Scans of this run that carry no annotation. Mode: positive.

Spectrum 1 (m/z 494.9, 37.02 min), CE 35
333.1:999

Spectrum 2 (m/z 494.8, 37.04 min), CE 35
333.1:999

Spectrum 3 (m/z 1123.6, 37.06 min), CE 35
994.6:73 995.5:46 1065.7:999 1066.6:606 1067.7:199 1105.7:229 1106.6:158 1107.6:52

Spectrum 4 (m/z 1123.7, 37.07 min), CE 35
994.5:78 995.6:46 1065.6:999 1066.7:633 1067.6:190 1105.7:258 1106.7:178 1107.7:51

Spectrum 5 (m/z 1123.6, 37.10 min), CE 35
994.6:85 995.6:47 1065.5:999 1066.6:669 1067.7:201 1105.6:256 1106.7:154 1107.7:55

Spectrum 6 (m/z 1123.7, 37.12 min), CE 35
994.6:97 995.6:40 1065.7:999 1066.6:571 1067.8:199 1095.7:44 1105.6:261 1106.7:140 1107.7:57

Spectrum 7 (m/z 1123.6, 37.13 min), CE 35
994.6:83 995.6:52 1065.6:999 1066.6:618 1067.6:181 1105.6:243 1106.7:156 1107.7:54

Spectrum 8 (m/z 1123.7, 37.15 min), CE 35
994.6:76 995.6:52 1065.6:999 1066.6:637 1067.6:198 1105.6:257 1106.7:167 1107.8:46

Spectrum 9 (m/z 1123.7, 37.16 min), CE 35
994.6:70 995.6:42 1037.7:41 1065.6:999 1066.6:686 1067.7:199 1105.7:243 1106.7:153 1107.7:58

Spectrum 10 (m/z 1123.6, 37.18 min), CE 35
994.6:74 995.6:54 1065.6:999 1066.6:610 1067.7:172 1105.7:213 1106.7:132 1107.7:48

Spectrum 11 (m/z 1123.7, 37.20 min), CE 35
994.6:76 1065.6:999 1066.7:679 1067.6:185 1095.6:49 1105.6:276 1106.6:159 1107.6:56

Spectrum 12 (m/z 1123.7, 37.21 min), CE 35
994.7:61 995.6:41 1065.6:999 1066.7:563 1067.7:200 1105.7:195 1106.7:149 1107.8:70

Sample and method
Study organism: Lotus japonicus
Instrument: LTQ-FT (Thermo Fisher Scientific)
Run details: tissue: flower; organism: Lotus japonicus; ecotype: B-129
Dataset: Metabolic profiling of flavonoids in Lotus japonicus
